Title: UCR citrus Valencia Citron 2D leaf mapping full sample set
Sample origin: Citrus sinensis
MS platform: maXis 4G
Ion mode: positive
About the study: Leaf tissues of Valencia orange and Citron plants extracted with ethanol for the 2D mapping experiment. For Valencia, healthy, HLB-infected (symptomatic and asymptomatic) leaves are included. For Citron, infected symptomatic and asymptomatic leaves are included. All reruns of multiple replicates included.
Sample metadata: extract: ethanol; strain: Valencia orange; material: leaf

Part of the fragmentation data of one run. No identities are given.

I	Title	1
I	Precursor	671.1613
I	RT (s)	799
Mass, Height %
223.0618, 47
225.0376, 53
284.0380, 26
285.0060, 23
287.0078, 30
297.0734, 33
299.0529, 48
300.0602, 32
301.0577, 49
341.9484, 37
355.0686, 72
357.0747, 26
430.1161, 28
506.8105, 26
635.1310, 24
651.1829, 100
668.1949, 80
669.2078, 33

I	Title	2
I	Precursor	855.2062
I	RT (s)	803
Mass, Height %
223.0652, 5
225.0431, 7
285.0117, 5
286.0087, 4
299.0613, 8
300.0615, 5
355.0692, 16
356.0686, 7
357.0666, 8
359.0295, 6
371.1011, 17
372.1008, 10
373.0996, 8
429.0886, 4
445.1185, 6
446.1191, 7
447.1158, 7
855.2053, 100

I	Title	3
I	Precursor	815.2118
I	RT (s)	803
Mass, Height %
147.0665, 16
149.0414, 38
167.0537, 30
221.0825, 21
225.0421, 46
239.0940, 100
266.9931, 22
285.0082, 30
299.0597, 98
300.0659, 24
344.9735, 28
355.0689, 92
356.0713, 47
359.0288, 42
373.0830, 16
415.0330, 31
418.9967, 20
429.0874, 24

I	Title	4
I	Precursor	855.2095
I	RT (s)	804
Mass, Height %
223.0631, 7
225.0422, 6
285.0089, 9
297.0799, 4
299.0608, 11
300.0628, 4
355.0703, 10
356.0676, 7
357.0659, 8
359.0244, 3
371.1015, 16
372.1044, 12
373.0991, 8
430.0878, 3
445.1205, 7
446.1218, 8
447.1239, 8
855.2074, 100

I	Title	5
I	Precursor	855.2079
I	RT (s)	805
Mass, Height %
91.0566, 3
223.0630, 7
283.0490, 4
297.0811, 5
298.0841, 4
299.0550, 9
300.0592, 7
355.0714, 9
356.0739, 5
357.0634, 4
359.0338, 4
371.1040, 13
372.1041, 18
373.0968, 9
446.1211, 6
447.1207, 3
851.5737, 4
855.2066, 100

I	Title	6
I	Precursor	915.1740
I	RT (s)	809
Mass, Height %
117.0920, 15
191.0066, 15
221.0772, 13
225.0392, 18
240.0974, 18
243.9402, 14
282.0494, 16
285.0208, 13
299.0611, 19
363.0211, 14
451.9604, 17
485.3051, 14
535.9703, 14
638.0848, 18
677.4532, 20
677.9745, 26
789.9687, 15
915.1722, 100

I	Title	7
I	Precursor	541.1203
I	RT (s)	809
Mass, Height %
114.0629, 4
162.9062, 4
167.0542, 7
210.0045, 3
225.0409, 6
239.1028, 5
283.0502, 6
300.0614, 9
301.0590, 12
319.0494, 4
360.0538, 6
497.0223, 3
497.2863, 3
505.0965, 4
507.1115, 6
522.2089, 3
537.4083, 4
541.1196, 100

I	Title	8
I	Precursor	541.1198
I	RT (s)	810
Mass, Height %
149.0432, 1
167.0551, 3
239.0897, 1
241.0833, 1
283.0309, 1
285.0322, 1
299.0613, 4
300.0580, 4
301.0598, 6
302.0558, 2
346.9711, 2
505.1049, 3
506.1014, 1
507.1082, 2
521.1405, 2
538.1649, 2
539.1602, 1
541.1202, 100

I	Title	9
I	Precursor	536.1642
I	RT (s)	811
Mass, Height %
149.0419, 21
167.0562, 19
225.0399, 16
239.0930, 11
281.0504, 10
283.0293, 18
299.0608, 100
300.0562, 16
301.0573, 14
344.9757, 13
359.0281, 14
415.0361, 9
503.1060, 22
504.1120, 22
505.1028, 13
519.1364, 15
520.1486, 9
521.1373, 9

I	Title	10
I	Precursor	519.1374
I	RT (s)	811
Mass, Height %
149.0449, 76
150.0447, 13
167.0538, 21
266.9964, 13
268.0034, 13
268.9986, 13
281.0477, 24
283.0325, 35
299.0604, 100
300.0594, 42
342.9971, 16
344.9758, 16
346.9775, 17
347.9714, 12
359.0341, 12
360.0355, 13
415.0338, 35
416.0343, 15

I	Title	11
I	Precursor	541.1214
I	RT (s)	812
Mass, Height %
167.0557, 1
283.0430, 1
299.0583, 3
300.0667, 2
301.0590, 4
302.0541, 1
303.0632, 1
344.9780, 1
346.9749, 1
417.0424, 2
505.1075, 3
506.1100, 2
507.1036, 1
521.1359, 2
522.1387, 1
538.1614, 1
539.1698, 1
541.1212, 100

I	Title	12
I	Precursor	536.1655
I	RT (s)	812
Mass, Height %
149.0418, 16
167.0547, 36
225.0403, 17
281.0521, 25
283.0407, 9
299.0606, 100
300.0616, 34
301.0612, 13
344.9765, 16
359.0303, 10
415.0337, 29
503.1082, 41
504.1117, 33
505.0986, 15
519.1406, 9
520.1381, 9
521.1443, 10
536.1670, 9

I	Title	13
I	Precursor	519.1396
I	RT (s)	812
Mass, Height %
147.0654, 10
149.0478, 10
167.0237, 8
167.0549, 23
225.0343, 8
281.0520, 11
283.0293, 18
299.0608, 100
300.0618, 51
301.0618, 17
344.9764, 20
345.9824, 13
359.0392, 12
415.0377, 48
416.0350, 22
503.1153, 19
504.1078, 8
505.1070, 10

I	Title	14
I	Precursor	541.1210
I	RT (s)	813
Mass, Height %
149.0430, 1
169.0538, 2
239.0928, 1
282.0475, 1
299.0643, 2
300.0644, 2
301.0599, 5
302.0646, 1
346.9729, 1
416.0313, 1
417.0349, 2
505.1069, 5
506.1043, 2
507.1088, 2
521.1372, 3
522.1333, 1
538.1617, 2
541.1210, 100

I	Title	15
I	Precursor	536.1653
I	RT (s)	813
Mass, Height %
149.0437, 11
225.0396, 15
239.1001, 11
281.0539, 16
299.0612, 100
300.0612, 30
301.0608, 11
326.9681, 10
344.9824, 21
345.9747, 10
359.0333, 11
415.0367, 13
416.0361, 11
503.1072, 33
504.1106, 25
519.1339, 11
520.1462, 14
536.1644, 16

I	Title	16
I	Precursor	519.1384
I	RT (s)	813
Mass, Height %
75.0433, 17
149.0435, 41
167.0518, 38
198.9505, 14
225.0429, 26
239.0939, 12
266.9969, 14
281.0413, 13
283.0252, 22
299.0624, 100
300.0571, 18
301.0595, 15
344.9760, 12
346.9865, 14
369.3541, 12
414.9774, 13
417.0318, 27
503.1210, 16

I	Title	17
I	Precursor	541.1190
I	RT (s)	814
Mass, Height %
149.0437, 3
151.0388, 3
168.0563, 4
219.1049, 3
225.0593, 5
283.0498, 3
299.0636, 9
301.0595, 7
303.0652, 3
363.9710, 2
417.0379, 3
505.1031, 11
506.0907, 3
521.1071, 2
521.1609, 3
538.1656, 4
539.1573, 4
541.1196, 100

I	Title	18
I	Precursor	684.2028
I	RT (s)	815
Mass, Height %
149.0454, 37
167.0549, 33
225.0435, 44
239.0942, 51
285.0095, 27
295.1031, 16
299.0632, 38
341.0156, 24
355.0672, 68
356.0652, 26
359.0266, 100
360.0282, 37
361.0287, 23
418.9968, 24
429.0866, 75
430.0877, 27
431.0813, 17
684.2055, 76

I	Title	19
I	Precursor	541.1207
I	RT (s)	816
Mass, Height %
204.9150, 15
211.0933, 14
228.0444, 15
239.0913, 11
267.0203, 17
282.0422, 14
285.8228, 12
300.0618, 32
301.0630, 16
314.9218, 12
323.1432, 24
335.9044, 11
418.0268, 11
419.0452, 10
422.7358, 12
505.1093, 17
506.0971, 16
541.1176, 100

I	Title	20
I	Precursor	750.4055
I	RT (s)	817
Mass, Height %
219.0889, 3
331.1526, 5
332.1521, 7
335.0626, 4
387.2127, 10
465.1617, 4
471.1493, 3
473.1641, 4
653.3133, 5
677.3350, 3
693.3554, 14
694.3503, 5
695.3452, 8
709.3818, 100
709.4614, 4
710.3903, 36
711.3798, 36
712.3815, 20

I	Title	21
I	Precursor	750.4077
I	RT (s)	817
Mass, Height %
181.0372, 3
219.0921, 6
269.0960, 4
299.0296, 4
331.1435, 4
333.0559, 3
487.1740, 3
488.1844, 3
505.1869, 3
693.3481, 14
694.3532, 6
695.3493, 5
696.3654, 3
709.2666, 4
709.3779, 100
710.3846, 40
711.3807, 46
712.3853, 25

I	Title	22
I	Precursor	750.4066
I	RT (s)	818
Mass, Height %
219.0915, 2
269.0958, 3
333.0706, 3
387.2146, 3
431.1132, 2
471.1519, 4
472.1548, 2
487.1810, 2
693.3503, 12
694.3536, 4
695.3499, 5
709.3821, 100
710.3845, 39
711.3821, 44
712.3784, 13
713.3881, 3

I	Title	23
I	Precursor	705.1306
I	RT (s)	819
Mass, Height %
168.0367, 9
281.0531, 9
338.9289, 11
349.0975, 7
350.2708, 10
371.0953, 8
371.2531, 9
535.2312, 6
536.2784, 7
564.4616, 8
614.0302, 9
669.2204, 9
693.3624, 17
701.2074, 9
702.2104, 53
703.2054, 13
703.5020, 8
705.1326, 100

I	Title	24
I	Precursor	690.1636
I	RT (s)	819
Mass, Height %
149.0455, 53
225.0399, 54
239.0960, 56
287.0059, 40
300.0615, 33
357.0685, 39
359.0310, 35
360.0299, 45
361.0287, 66
362.0238, 34
429.0914, 42
430.0905, 59
431.0885, 98
432.0831, 76
433.0892, 38
687.2025, 100
688.1959, 43
690.1545, 76

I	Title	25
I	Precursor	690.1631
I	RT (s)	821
Mass, Height %
167.0538, 31
225.0417, 94
227.0378, 40
239.0933, 56
286.0093, 34
299.0577, 38
301.0591, 55
356.0637, 42
357.0663, 34
358.0710, 35
360.0278, 50
361.0273, 89
430.0873, 44
431.0875, 54
432.0880, 54
687.2067, 100
688.1962, 52
690.1632, 54

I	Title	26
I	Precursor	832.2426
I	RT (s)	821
Mass, Height %
147.0624, 24
149.0425, 20
207.0336, 14
221.0939, 17
225.0428, 17
239.0936, 67
281.0516, 25
299.0636, 42
300.0605, 24
315.9224, 12
342.9982, 20
344.9752, 19
355.0689, 100
356.0707, 40
357.0692, 19
503.1071, 25
828.5647, 16
832.2339, 64

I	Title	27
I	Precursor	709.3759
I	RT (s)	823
Mass, Height %
159.1152, 11
174.9794, 12
215.9706, 10
225.0471, 20
296.8743, 11
331.1438, 11
372.7903, 10
384.9691, 11
387.2080, 11
431.1217, 12
487.1779, 13
530.3998, 11
693.2950, 17
693.3474, 21
706.1446, 13
707.0959, 22
707.1510, 24
709.3754, 100

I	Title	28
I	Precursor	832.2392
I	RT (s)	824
Mass, Height %
149.0422, 21
167.0569, 24
225.0419, 44
239.0957, 52
266.9914, 21
281.0528, 19
285.0101, 30
299.0610, 57
344.9690, 20
355.0683, 100
356.0718, 31
357.0662, 18
359.0300, 29
373.0818, 21
402.9668, 16
418.9975, 17
709.3838, 17
832.2385, 23

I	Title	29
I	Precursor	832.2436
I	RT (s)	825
Mass, Height %
149.0447, 17
167.0542, 24
225.0415, 29
239.0933, 37
267.0008, 13
281.0515, 22
285.0090, 45
299.0596, 100
300.0593, 23
344.9731, 15
355.0681, 91
356.0694, 22
357.0699, 14
359.0281, 18
429.0862, 12
503.1140, 12
577.1176, 12
832.2410, 27

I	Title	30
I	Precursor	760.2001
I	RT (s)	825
Mass, Height %
207.0312, 23
209.0123, 22
223.0637, 61
224.0635, 27
225.0444, 100
226.0478, 20
239.0882, 17
266.9963, 49
281.0524, 30
285.0067, 38
299.0600, 86
300.0631, 27
355.0696, 85
356.0746, 18
357.0746, 19
371.0988, 67
429.0875, 32
760.2017, 29

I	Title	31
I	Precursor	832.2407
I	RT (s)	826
Mass, Height %
147.0634, 16
149.0452, 24
225.0418, 38
239.0953, 27
266.9971, 22
281.0535, 21
285.0099, 18
299.0618, 54
344.9778, 16
355.0714, 100
356.0674, 32
359.0305, 23
418.9947, 16
429.0862, 15
489.0592, 12
503.1069, 16
577.1188, 15
832.2344, 32

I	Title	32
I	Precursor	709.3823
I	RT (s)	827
Mass, Height %
173.1360, 10
202.0656, 12
206.8926, 8
220.0998, 8
299.0625, 13
333.0424, 8
333.0840, 9
351.0712, 9
357.0613, 11
378.0282, 7
403.1715, 9
487.1865, 12
493.2535, 7
563.2234, 7
653.3251, 8
680.6642, 8
693.3517, 20
709.3806, 100

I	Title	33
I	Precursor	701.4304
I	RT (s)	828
Mass, Height %
190.9057, 4
225.0385, 5
227.0462, 5
283.0225, 6
285.0085, 4
286.0057, 4
298.1206, 5
299.0624, 9
337.9170, 4
341.0315, 5
359.0343, 5
371.0968, 13
372.0979, 5
429.0846, 7
625.3696, 4
645.3641, 100
646.3260, 4
646.3784, 24

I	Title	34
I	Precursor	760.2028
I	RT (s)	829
Mass, Height %
209.0100, 11
223.0635, 60
225.0434, 63
281.0530, 21
283.0309, 12
285.0081, 22
297.0818, 27
299.0600, 64
300.0646, 20
355.0708, 63
356.0715, 19
359.0293, 25
371.1001, 100
372.1003, 36
373.0967, 21
429.0904, 17
445.1126, 16
760.1992, 54

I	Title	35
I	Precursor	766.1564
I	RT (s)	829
Mass, Height %
80.9484, 13
223.0623, 16
225.0401, 36
226.0394, 24
285.0101, 35
287.0062, 16
299.0610, 47
300.0627, 17
301.0555, 23
355.0662, 26
357.0639, 20
371.1001, 19
373.0988, 14
374.1114, 13
431.0854, 13
449.1137, 14
763.1904, 28
766.1539, 100

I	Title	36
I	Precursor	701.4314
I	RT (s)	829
Mass, Height %
207.0323, 14
225.0445, 17
265.0157, 9
266.9980, 11
268.9726, 10
285.0108, 23
297.0793, 14
355.0732, 35
357.0556, 9
359.0277, 17
360.0421, 10
371.0988, 42
372.1041, 20
373.0981, 12
445.1154, 16
645.3663, 100
646.3698, 43
647.3328, 9

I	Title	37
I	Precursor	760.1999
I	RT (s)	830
Mass, Height %
223.0614, 64
224.0661, 15
225.0411, 100
227.0385, 15
281.0501, 19
283.0296, 17
285.0099, 43
299.0598, 84
300.0610, 16
355.0697, 57
356.0699, 22
359.0250, 18
360.0277, 14
361.0208, 15
371.1026, 45
372.0907, 15
446.1201, 16
760.2023, 32

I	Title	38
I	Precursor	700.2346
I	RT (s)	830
Mass, Height %
223.0616, 45
225.0418, 48
281.0475, 22
285.0082, 53
297.0829, 33
298.0843, 16
299.0621, 72
355.0706, 61
356.0701, 17
359.0279, 39
371.1001, 100
372.1071, 19
373.0963, 23
429.0826, 21
445.1193, 36
446.1197, 20
645.3674, 52
646.3759, 23

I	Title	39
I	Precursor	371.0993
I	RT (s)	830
Mass, Height %
240.9458, 11
267.0002, 16
268.0026, 15
268.9985, 11
285.0104, 76
286.0113, 21
287.0115, 16
299.0544, 16
303.0213, 17
304.0157, 19
316.9499, 11
345.9281, 11
355.0304, 13
355.0693, 100
355.1115, 11
356.0681, 23
358.0629, 11
371.0973, 15

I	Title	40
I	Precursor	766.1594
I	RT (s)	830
Mass, Height %
223.0645, 22
224.0633, 25
225.0468, 28
286.0099, 39
299.0590, 30
301.0573, 31
355.0750, 23
359.0251, 20
371.0836, 27
373.0981, 23
374.1045, 28
375.1046, 33
431.0832, 23
447.1200, 25
762.1826, 22
763.2083, 28
763.5283, 21
766.1589, 100

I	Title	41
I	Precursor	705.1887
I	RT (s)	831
Mass, Height %
223.0605, 5
225.0422, 5
286.0087, 5
299.0618, 9
300.0586, 9
301.0582, 13
355.0639, 5
356.0712, 9
357.0683, 7
371.0961, 13
372.0997, 12
373.0952, 20
374.0931, 5
431.0856, 5
445.1162, 6
447.1133, 6
646.3715, 8
705.1872, 100

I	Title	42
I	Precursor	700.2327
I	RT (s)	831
Mass, Height %
223.0622, 21
225.0407, 63
281.0471, 19
285.0095, 32
286.0115, 16
287.0075, 16
297.0833, 27
299.0623, 79
300.0582, 20
355.0694, 61
356.0666, 16
357.0625, 24
359.0289, 18
371.0972, 100
372.1020, 39
373.0856, 28
445.1183, 20
645.3582, 20

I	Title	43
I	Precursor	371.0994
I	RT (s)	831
Mass, Height %
91.0551, 24
92.0593, 12
221.0114, 11
246.0222, 11
248.9518, 11
268.9814, 38
279.9744, 14
280.9754, 12
285.0056, 22
285.9972, 15
299.0610, 30
301.1209, 10
301.9104, 12
355.0674, 100
356.0674, 48
357.0616, 12
369.2566, 23
371.1030, 23

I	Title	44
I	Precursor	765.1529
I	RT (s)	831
Mass, Height %
223.0626, 33
226.0420, 22
227.0400, 24
285.0094, 40
299.0611, 50
300.0555, 24
356.0678, 33
357.0747, 24
371.0970, 23
372.1010, 25
373.0913, 31
374.0826, 26
431.0750, 22
706.1863, 31
706.2255, 27
762.2015, 25
763.1907, 32
765.1513, 100

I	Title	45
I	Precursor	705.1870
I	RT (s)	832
Mass, Height %
223.0653, 16
225.0398, 10
281.0554, 15
283.0478, 11
285.0093, 11
286.9989, 10
297.0811, 12
299.0621, 13
300.0619, 18
355.0684, 14
357.0739, 24
371.0975, 15
372.0980, 18
373.0989, 33
447.1101, 16
645.3665, 21
701.4470, 9
705.1899, 100

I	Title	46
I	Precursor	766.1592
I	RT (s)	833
Mass, Height %
223.0657, 14
224.0666, 7
225.0409, 13
225.0597, 11
226.0407, 8
297.0806, 8
299.0670, 12
301.0619, 15
355.0735, 7
357.0724, 9
358.0753, 10
371.1004, 21
372.1045, 14
373.0988, 19
374.0989, 7
763.1949, 9
763.4994, 8
766.1562, 100

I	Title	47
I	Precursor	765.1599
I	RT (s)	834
Mass, Height %
223.0618, 11
224.0628, 6
225.0415, 16
226.0420, 8
285.0109, 12
286.0083, 8
299.0645, 20
300.0572, 10
355.0760, 7
356.0822, 7
357.0681, 24
371.0994, 24
372.1014, 19
373.1006, 19
762.2037, 9
763.2045, 7
763.4976, 8
765.1562, 100

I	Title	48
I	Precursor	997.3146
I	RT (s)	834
Mass, Height %
225.0444, 24
226.0504, 12
266.9963, 14
281.0520, 13
285.0080, 26
299.0603, 32
300.0618, 12
355.0693, 55
357.0685, 18
359.0266, 42
361.0210, 15
371.0991, 100
372.1043, 31
373.0850, 20
430.0870, 13
445.1220, 65
446.1242, 18
519.1472, 15

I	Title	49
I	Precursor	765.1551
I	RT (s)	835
Mass, Height %
209.0091, 9
223.0608, 29
225.0419, 15
227.0150, 15
283.0411, 12
285.0133, 14
297.0862, 15
299.0607, 33
356.0592, 11
357.0634, 10
371.1025, 18
372.0995, 36
373.1003, 19
382.1454, 9
429.0918, 14
762.2056, 10
762.4824, 10
765.1594, 100

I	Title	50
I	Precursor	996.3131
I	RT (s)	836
Mass, Height %
149.0435, 28
223.0591, 25
225.0465, 84
226.0439, 25
227.0246, 22
281.0578, 21
285.0091, 80
297.0826, 26
299.0606, 100
355.0702, 91
356.0678, 61
359.0322, 33
371.1008, 69
372.0912, 19
373.0974, 19
429.0890, 39
445.1182, 41
446.1147, 30

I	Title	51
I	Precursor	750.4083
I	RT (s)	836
Mass, Height %
170.0274, 7
213.0238, 7
295.0145, 7
299.0144, 7
300.0374, 7
331.1417, 15
471.1545, 10
487.1996, 10
489.2100, 7
555.1985, 7
693.3378, 28
694.3144, 7
694.3578, 18
709.3805, 100
709.4661, 8
710.3896, 42
711.3824, 68
712.3885, 19

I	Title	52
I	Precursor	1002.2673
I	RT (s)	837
Mass, Height %
149.0411, 33
167.0526, 23
207.0282, 31
223.0588, 30
225.0446, 28
283.0316, 26
285.0087, 39
299.0686, 23
300.0594, 42
355.0704, 35
356.0712, 27
360.0226, 24
361.0266, 31
371.0981, 32
373.0995, 27
445.1147, 27
446.1349, 21
1002.2662, 100

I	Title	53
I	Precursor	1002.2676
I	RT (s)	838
Mass, Height %
225.0489, 49
227.0367, 21
267.1096, 19
285.0105, 24
287.0049, 24
299.0597, 45
355.0653, 43
355.1102, 19
357.0663, 36
358.0662, 25
360.0385, 30
361.0270, 30
371.0984, 70
372.1053, 50
373.1053, 21
445.1195, 48
461.2806, 22
1002.2562, 100

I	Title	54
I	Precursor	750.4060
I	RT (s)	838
Mass, Height %
146.1110, 11
220.0957, 8
287.1111, 9
331.1476, 10
364.0250, 10
489.0280, 8
489.1744, 14
653.3309, 16
693.3428, 11
694.3766, 10
695.3472, 12
709.3782, 100
709.4350, 31
710.3970, 29
711.3804, 24
712.3885, 19
747.1762, 45
748.1705, 19

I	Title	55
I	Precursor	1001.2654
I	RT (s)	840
Mass, Height %
224.0659, 19
225.0414, 17
266.9972, 18
285.0105, 23
286.0099, 20
299.0711, 33
355.0660, 23
356.0676, 44
357.0622, 19
360.0387, 30
371.1044, 82
372.0979, 29
373.0981, 22
374.0972, 13
430.0977, 14
446.1199, 18
447.1234, 13
1001.2639, 100

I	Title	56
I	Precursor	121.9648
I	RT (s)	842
Mass, Height %
112.0153, 3
121.9639, 100

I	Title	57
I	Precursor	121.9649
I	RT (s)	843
Mass, Height %
81.0313, 2
121.9650, 100

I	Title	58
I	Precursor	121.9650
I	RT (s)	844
Mass, Height %
121.9404, 5
121.9657, 100
122.0967, 6

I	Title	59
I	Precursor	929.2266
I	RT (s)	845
Mass, Height %
223.0620, 9
225.0404, 6
285.0081, 14
299.0650, 8
300.0620, 10
301.0568, 6
355.0740, 13
356.0683, 8
357.0653, 9
371.0985, 18
372.1013, 14
429.0894, 8
430.0893, 8
431.0884, 6
445.1204, 12
446.1256, 11
447.1188, 9
929.2241, 100

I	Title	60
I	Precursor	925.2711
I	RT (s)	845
Mass, Height %
149.0456, 17
225.0403, 57
266.9969, 35
285.0074, 37
286.0110, 22
297.0780, 18
299.0605, 71
300.0595, 37
301.0603, 20
355.0696, 100
356.0682, 57
359.0233, 39
371.0997, 80
372.1052, 35
429.0862, 56
445.1231, 60
446.1212, 25
921.9979, 74

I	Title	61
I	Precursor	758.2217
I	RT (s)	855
Mass, Height %
149.0454, 16
239.0943, 60
281.0533, 20
283.0346, 17
299.0584, 100
300.0573, 26
344.9752, 16
355.0738, 53
359.0329, 20
361.0247, 26
415.0287, 26
429.0865, 42
430.0928, 31
503.1061, 47
504.1080, 17
505.1107, 14
561.5266, 15
758.2282, 23

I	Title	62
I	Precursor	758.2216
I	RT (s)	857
Mass, Height %
147.0678, 23
149.0441, 30
167.0555, 46
239.0965, 57
267.0012, 30
281.0507, 24
285.0139, 27
299.0603, 100
300.0622, 21
355.0737, 27
359.0310, 31
415.0337, 34
416.0329, 19
429.0782, 28
503.1077, 49
504.1007, 36
559.5214, 21
758.2299, 49

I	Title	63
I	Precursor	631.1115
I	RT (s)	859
Mass, Height %
80.9471, 4
87.9761, 6
161.0523, 5
193.9952, 4
241.1931, 4
241.9745, 4
247.1636, 6
299.0572, 5
301.0674, 5
315.1064, 5
343.1320, 4
371.1003, 5
375.2007, 6
456.8225, 7
464.1316, 5
490.0703, 5
624.5139, 5
631.1096, 100

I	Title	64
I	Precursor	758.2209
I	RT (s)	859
Mass, Height %
149.0439, 51
167.0512, 20
225.0363, 36
239.0947, 26
281.0507, 25
285.0077, 44
299.0594, 100
300.0587, 49
301.0654, 35
344.9857, 21
355.0654, 27
359.0254, 54
415.0349, 22
416.0395, 27
429.0798, 22
503.1071, 49
504.1065, 42
758.2307, 51

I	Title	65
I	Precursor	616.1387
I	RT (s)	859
Mass, Height %
239.0910, 52
240.0925, 35
241.0907, 31
286.0057, 28
287.0077, 28
299.0610, 24
301.0550, 35
302.0618, 20
355.0703, 27
356.0671, 38
357.0673, 100
358.0670, 87
359.0681, 30
420.9963, 19
421.9872, 21
613.1820, 69
614.1794, 55
616.1381, 67

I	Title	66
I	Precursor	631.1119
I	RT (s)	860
Mass, Height %
221.0003, 4
239.0875, 9
288.0320, 3
339.2122, 4
355.0474, 3
355.0649, 3
355.9799, 2
369.8148, 3
371.1205, 3
425.2008, 2
470.3236, 2
489.0593, 3
499.8634, 4
555.4519, 3
612.1774, 3
627.5694, 2
627.7458, 4
631.1092, 100

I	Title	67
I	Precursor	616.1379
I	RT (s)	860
Mass, Height %
149.0428, 21
239.0950, 25
240.0975, 31
285.0095, 27
286.0043, 25
287.0075, 28
288.0035, 22
299.0597, 29
301.0570, 29
302.0600, 21
355.0672, 30
356.0706, 45
357.0654, 93
358.0677, 86
359.0631, 20
613.1812, 100
614.1836, 45
616.1389, 99

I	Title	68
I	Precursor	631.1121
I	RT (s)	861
Mass, Height %
87.9756, 3
158.9684, 1
188.9052, 2
325.9455, 1
337.9043, 1
367.9163, 1
379.0001, 1
383.8979, 1
421.0049, 1
426.1718, 1
458.9175, 1
460.0538, 2
467.9656, 1
507.4257, 2
518.2878, 1
536.8684, 2
610.9786, 2
631.1100, 100

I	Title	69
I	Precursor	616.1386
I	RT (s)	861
Mass, Height %
239.0915, 25
240.0930, 24
241.0911, 35
285.0117, 26
287.0032, 29
288.0064, 23
299.0573, 38
300.0636, 27
301.0595, 40
355.0668, 39
356.0663, 61
357.0649, 100
358.0662, 63
359.0627, 29
420.9885, 23
613.1802, 95
614.1747, 42
616.1398, 61

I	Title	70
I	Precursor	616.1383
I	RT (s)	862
Mass, Height %
167.0541, 32
240.0940, 40
241.0849, 21
286.0093, 23
287.0073, 29
288.0079, 24
300.0628, 32
301.0603, 49
302.0610, 27
355.0706, 35
356.0677, 52
357.0686, 77
358.0667, 100
359.0631, 25
375.0831, 19
613.1799, 67
614.1765, 41
616.1459, 36

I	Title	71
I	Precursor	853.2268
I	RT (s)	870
Mass, Height %
132.9871, 6
195.9748, 7
301.0476, 8
317.8756, 7
325.2146, 7
350.9824, 7
354.1942, 7
356.0683, 6
371.1066, 13
374.0739, 6
429.0851, 6
447.1390, 8
448.9470, 7
540.0641, 6
551.8395, 7
604.2278, 12
785.4758, 7
853.2253, 100

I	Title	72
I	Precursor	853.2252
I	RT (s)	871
Mass, Height %
219.0506, 8
225.0441, 12
225.0674, 8
235.9661, 10
237.9861, 8
287.0031, 7
299.0623, 7
300.9523, 8
359.0211, 13
372.1030, 8
373.1008, 8
445.1443, 8
447.1069, 9
533.9003, 8
615.3199, 8
676.8849, 8
839.8760, 8
853.2308, 100

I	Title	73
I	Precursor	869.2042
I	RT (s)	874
Mass, Height %
173.9867, 11
200.9343, 9
226.9522, 21
293.9197, 15
431.9014, 10
448.9425, 10
467.8692, 11
519.9640, 12
523.8155, 10
632.4153, 11
704.8892, 9
740.8739, 15
741.0855, 11
755.7853, 11
762.9807, 12
865.1071, 16
865.6315, 12
869.2059, 100

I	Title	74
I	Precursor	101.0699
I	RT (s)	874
Mass, Height %
82.9359, 9
95.1363, 11
101.0688, 100
